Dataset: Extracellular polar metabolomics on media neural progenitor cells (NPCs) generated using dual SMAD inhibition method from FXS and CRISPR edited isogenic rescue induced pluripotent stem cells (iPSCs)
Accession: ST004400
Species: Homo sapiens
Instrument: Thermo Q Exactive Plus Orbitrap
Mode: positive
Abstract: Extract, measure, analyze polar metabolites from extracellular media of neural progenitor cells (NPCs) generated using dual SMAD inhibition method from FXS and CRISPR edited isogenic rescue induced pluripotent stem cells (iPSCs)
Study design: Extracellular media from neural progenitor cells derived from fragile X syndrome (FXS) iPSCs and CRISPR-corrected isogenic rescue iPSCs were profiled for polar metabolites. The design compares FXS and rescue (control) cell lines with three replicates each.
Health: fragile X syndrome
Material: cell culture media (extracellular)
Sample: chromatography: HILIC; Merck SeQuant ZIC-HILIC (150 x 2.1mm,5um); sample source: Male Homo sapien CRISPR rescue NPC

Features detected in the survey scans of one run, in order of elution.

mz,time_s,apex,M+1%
294.202,760,1.6e5,-
209.074,760,1.4e5,-
136.067,760,1.1e5,-
168.102,760,8.3e4,-
225.144,760,6.9e4,-
147.168,760,5.8e4,-
118.091,761,8.8e4,-
217.166,761,7.2e4,-
174.076,761,7.0e4,-
198.123,761,6.9e4,-
150.091,761,6.6e4,-
179.154,763,7.9e4,-
91.095,763,6.5e4,-
174.112,763,5.7e4,-
186.112,763,5.6e4,-
81.034,763,5.3e4,-
194.081,764,8.6e4,-
246.097,764,5.8e4,-
192.102,765,3.0e5,-
105.106,765,8.7e4,-
375.937,765,7.2e4,-
255.133,765,5.9e4,-
130.097,767,2.8e5,-
211.144,767,1.1e5,-
128.953,767,7.6e4,-
150.112,767,7.0e4,-
217.118,767,4.9e4,-
111.064,767,4.8e4,-
139.106,768,7.5e4,-
268.136,768,6.8e4,-
452.880,768,6.7e4,-
127.050,768,4.8e4,-
142.134,768,4.5e4,-
103.123,770,7.4e4,-
75.058,770,4.6e4,-
182.092,771,7.9e4,-
72.045,771,6.6e4,-
116.118,771,6.2e4,-
388.342,771,5.8e4,-
190.097,771,5.5e4,-
267.964,771,4.6e4,-
97.048,773,6.5e4,-
134.118,774,6.5e4,-
162.102,774,5.5e4,-
175.109,776,5.2e5,-
175.107,776,2.8e5,-
109.029,776,5.2e4,-
238.114,777,3.1e5,-
268.123,777,1.4e5,-
250.118,777,7.9e4,-
142.123,777,7.8e4,-
113.110,777,6.9e4,-
188.139,777,6.0e4,-
257.967,777,5.9e4,-
179.117,777,5.1e4,-
191.186,778,2.6e5,-
175.134,778,1.7e5,-
91.055,778,1.2e5,-
184.108,778,6.9e4,-
114.128,778,6.6e4,-
136.097,778,6.3e4,-
137.071,780,2.2e5,-
126.103,780,2.2e5,-
253.096,780,1.7e5,-
393.194,780,1.5e5,-
509.022,780,1.4e5,-
222.181,780,1.0e5,-
213.075,780,8.8e4,-
274.994,780,8.3e4,-
219.114,780,5.9e4,-
206.066,780,4.7e4,-
157.108,781,3.1e5,-
292.186,781,2.1e5,-
203.102,781,8.7e4,-
122.060,781,8.3e4,-
523.342,781,7.0e4,-
254.092,783,2.2e5,-
179.090,783,2.0e5,-
393.181,783,1.0e5,-
313.075,783,9.5e4,-
156.149,783,7.2e4,-
387.177,783,6.4e4,-
232.118,783,6.3e4,-
197.128,783,6.2e4,-
127.087,784,4.9e5,-
175.129,784,3.7e5,-
175.098,784,1.3e5,-
235.098,784,9.2e4,-
81.034,784,8.1e4,-
161.165,784,6.9e4,-
213.171,784,6.8e4,-
120.091,784,6.4e4,-
110.073,784,5.3e4,-
177.123,786,4.8e5,-
391.052,786,2.8e5,-
131.129,786,2.4e5,-
387.210,786,2.2e5,-
89.060,786,7.8e4,-
176.070,786,7.4e4,-
175.150,786,6.9e4,-
201.134,786,6.5e4,-
219.082,787,3.2e5,-
371.199,787,1.9e5,-
292.197,787,1.6e5,-
565.164,787,9.9e4,-
96.064,787,7.9e4,-
97.040,787,7.2e4,-
569.135,787,7.0e4,-
203.223,787,6.9e4,-
220.133,787,6.3e4,-
71.061,787,4.3e4,-
127.087,788,5.1e5,-
175.044,788,1.5e5,-
118.082,788,7.2e4,-
100.112,790,4.7e5,-
175.086,790,1.2e5,-
160.181,790,1.0e5,-
137.071,791,2.4e5,-
229.166,791,2.1e5,-
247.176,791,1.5e5,-
268.147,791,7.8e4,-
208.144,791,7.4e4,-
230.140,791,6.6e4,-
198.112,791,5.7e4,-
147.168,791,5.1e4,-
112.095,793,6.4e4,-
177.095,793,5.2e4,-
254.102,794,8.2e4,-
175.046,794,8.1e4,-
237.081,794,7.8e4,-
161.165,794,5.0e4,-
121.076,796,8.7e4,-
259.128,796,6.6e4,-
96.064,796,6.5e4,-
195.076,796,5.8e4,-
313.175,796,4.5e4,-
154.108,797,1.0e5,-
142.106,797,6.7e4,-
268.058,797,6.4e4,-
91.095,797,6.2e4,-
360.149,797,5.2e4,-
122.096,797,4.8e4,-
128.082,799,7.8e4,-
252.086,799,6.6e4,-
111.064,799,6.6e4,-
212.212,799,6.5e4,-
169.133,799,5.9e4,-
187.144,800,2.4e5,-
137.071,800,1.7e5,-
194.081,800,1.1e5,-
147.084,800,8.1e4,-
207.112,800,6.7e4,-
136.056,801,9.9e4,-
148.087,801,6.1e4,-
253.118,801,5.8e4,-
248.196,801,5.1e4,-
145.062,801,5.1e4,-
72.045,803,7.3e4,-
225.123,803,7.2e4,-
150.112,803,5.9e4,-
164.056,803,5.5e4,-
113.035,803,4.2e4,-
268.080,804,7.6e4,-
215.139,804,7.1e4,-
129.074,804,5.8e4,-
135.092,804,5.5e4,-
155.990,804,5.1e4,-
126.102,806,2.9e5,-
277.061,806,5.9e4,-
140.126,806,5.8e4,-
154.097,806,5.5e4,-
197.128,806,5.4e4,-
136.067,807,1.2e5,-
194.092,807,6.0e4,-
220.096,807,5.6e4,-
137.984,807,5.4e4,-
228.123,807,4.8e4,-
375.012,809,5.5e4,-
269.210,809,4.5e4,-
128.143,809,4.4e4,-
206.024,810,1.2e5,-
222.076,810,8.8e4,-
268.059,810,7.4e4,-
163.144,810,5.0e4,-
268.244,810,4.8e4,-
192.138,810,4.7e4,-
137.071,811,1.8e5,-
118.091,811,7.6e4,-
222.181,811,7.3e4,-
268.076,811,6.0e4,-
155.982,811,6.0e4,-
161.165,811,5.8e4,-
239.160,811,5.7e4,-
222.116,813,6.3e4,-
235.107,813,6.2e4,-
126.102,814,2.6e5,-
136.056,814,1.0e5,-
194.129,814,9.1e4,-
150.091,814,7.0e4,-
96.958,814,5.6e4,-
152.082,814,5.5e4,-
172.112,814,5.1e4,-
243.134,814,4.8e4,-
128.953,816,1.4e5,-
120.081,816,7.5e4,-
271.111,816,6.0e4,-
102.013,816,4.9e4,-
113.035,816,4.6e4,-
100.040,817,6.3e4,-
168.138,817,6.2e4,-
177.095,817,6.1e4,-
216.065,819,4.6e4,-
128.107,819,3.9e4,-
143.039,820,5.1e5,-
122.006,822,7.7e4,-
208.144,822,7.3e4,-
198.080,822,6.0e4,-
137.984,822,5.8e4,-
267.963,822,4.8e4,-
105.099,823,8.5e4,-
118.082,823,7.8e4,-
140.126,823,6.7e4,-
230.139,823,6.3e4,-
219.134,823,5.8e4,-
81.034,823,5.7e4,-
370.981,823,5.5e4,-
453.902,823,3.9e4,-
399.013,826,4.9e4,-
87.056,826,4.3e4,-
126.103,827,3.0e5,-
112.095,827,6.3e4,-
220.118,827,4.6e4,-
174.160,829,1.1e5,-
222.116,829,6.6e4,-
324.217,829,5.4e4,-
237.163,830,6.2e4,-
253.118,830,5.4e4,-
123.051,830,4.8e4,-
74.099,830,4.3e4,-
239.102,832,9.5e4,-
118.091,832,6.3e4,-
268.145,833,9.1e4,-
136.056,833,8.1e4,-
105.106,833,6.8e4,-
197.008,833,4.5e4,-
267.963,833,4.5e4,-
114.078,835,6.0e4,-
91.095,835,5.7e4,-
189.160,836,5.5e4,-
113.035,837,5.4e4,-
126.066,837,5.1e4,-
164.107,837,4.5e4,-
137.071,839,1.9e5,-
91.054,839,1.1e5,-
268.076,839,8.5e4,-
114.128,839,8.3e4,-
197.128,839,6.0e4,-
101.060,839,5.8e4,-
100.040,839,5.0e4,-
268.059,840,8.7e4,-
118.091,840,8.3e4,-
174.076,840,7.9e4,-
89.073,840,6.9e4,-
87.044,840,6.5e4,-
121.076,840,5.7e4,-
97.048,840,5.4e4,-
316.189,840,5.0e4,-
168.138,840,4.9e4,-
207.076,840,3.9e4,-
194.129,842,6.9e4,-
203.081,842,6.6e4,-
165.067,842,6.5e4,-
176.070,842,6.3e4,-
352.971,842,4.7e4,-
429.278,842,4.4e4,-
97.040,843,5.3e4,-
250.176,843,4.5e4,-
71.069,843,4.1e4,-
250.093,845,7.3e4,-
233.149,845,5.2e4,-
133.101,845,4.9e4,-
163.144,845,4.0e4,-
137.071,846,1.9e5,-
177.102,846,8.3e4,-
75.058,846,5.3e4,-
240.142,846,4.9e4,-
141.121,846,4.9e4,-
206.067,846,4.8e4,-
231.181,846,4.1e4,-
228.086,846,4.1e4,-
237.123,846,3.7e4,-
239.106,847,2.9e5,-
250.051,847,1.5e5,-
277.061,847,1.1e5,-
88.079,847,1.0e5,-
231.218,847,5.0e4,-
147.068,847,4.9e4,-
81.034,847,4.4e4,-
136.067,849,9.7e4,-
239.159,849,4.3e4,-
128.107,850,6.8e4,-
165.113,850,5.7e4,-
87.056,852,4.7e4,-
217.118,852,4.5e4,-
96.958,853,4.3e4,-
188.139,853,4.2e4,-
313.175,853,4.2e4,-
254.102,855,6.2e4,-
134.117,855,6.1e4,-
197.008,855,5.9e4,-
453.902,855,5.6e4,-
177.095,855,5.5e4,-
137.071,856,1.6e5,-
105.106,856,7.4e4,-
338.908,856,5.0e4,-
360.149,858,8.2e4,-
214.099,858,6.7e4,-
237.164,858,5.6e4,-
83.086,858,5.0e4,-
316.189,858,4.4e4,-
219.105,859,7.5e4,-
174.076,859,5.6e4,-
148.108,859,5.1e4,-
178.133,859,4.7e4,-
182.092,860,7.0e4,-
89.060,860,6.7e4,-
212.139,860,6.4e4,-
268.063,860,4.5e4,-
279.101,860,4.2e4,-
168.069,862,5.3e5,-
352.971,862,7.3e4,-
195.076,862,5.7e4,-
269.211,862,4.9e4,-
148.087,862,4.6e4,-
182.129,862,4.3e4,-
190.086,865,7.3e4,-
174.112,865,6.3e4,-
259.128,865,6.2e4,-
123.060,865,5.4e4,-
243.134,865,4.5e4,-
137.071,866,2.3e5,-
215.139,866,5.2e4,-
399.013,866,5.0e4,-
206.067,866,4.5e4,-
126.103,868,3.0e5,-
235.107,868,6.3e4,-
242.102,868,5.6e4,-
147.055,868,4.9e4,-
207.076,868,4.7e4,-
158.117,868,4.5e4,-
268.132,869,6.9e4,-
197.128,869,6.2e4,-
437.924,869,4.8e4,-
150.112,871,6.0e4,-
169.133,871,5.8e4,-
271.111,871,5.6e4,-
194.092,872,6.4e4,-
183.076,872,6.2e4,-
172.112,872,4.0e4,-
194.129,873,6.2e4,-
121.076,873,5.8e4,-
217.118,873,4.6e4,-
83.086,873,4.4e4,-
239.102,875,8.0e4,-
272.185,875,5.2e4,-
189.160,875,5.1e4,-
154.097,875,4.9e4,-
251.160,876,1.2e5,-
267.965,876,4.6e4,-
128.090,878,6.6e4,-
175.086,878,5.7e4,-
206.024,878,5.5e4,-
254.102,878,5.4e4,-
71.069,878,5.2e4,-
252.086,878,4.9e4,-
103.087,878,4.6e4,-
230.140,881,5.9e4,-
238.118,881,5.6e4,-
164.056,881,5.5e4,-
206.067,881,5.4e4,-
152.107,881,4.6e4,-
246.097,881,4.2e4,-
74.061,882,4.8e5,-
136.067,882,1.1e5,-
88.079,882,1.1e5,-
118.091,882,8.9e4,-
105.106,882,8.4e4,-
123.060,882,7.0e4,-
253.118,882,6.0e4,-
198.112,882,5.5e4,-
316.189,884,4.3e4,-
197.128,884,4.2e4,-
103.123,884,4.0e4,-
236.112,885,6.8e4,-
210.123,885,4.9e4,-
114.105,885,4.3e4,-
105.045,886,6.3e4,-
383.217,886,5.1e4,-
81.070,886,4.8e4,-
96.064,888,6.6e4,-
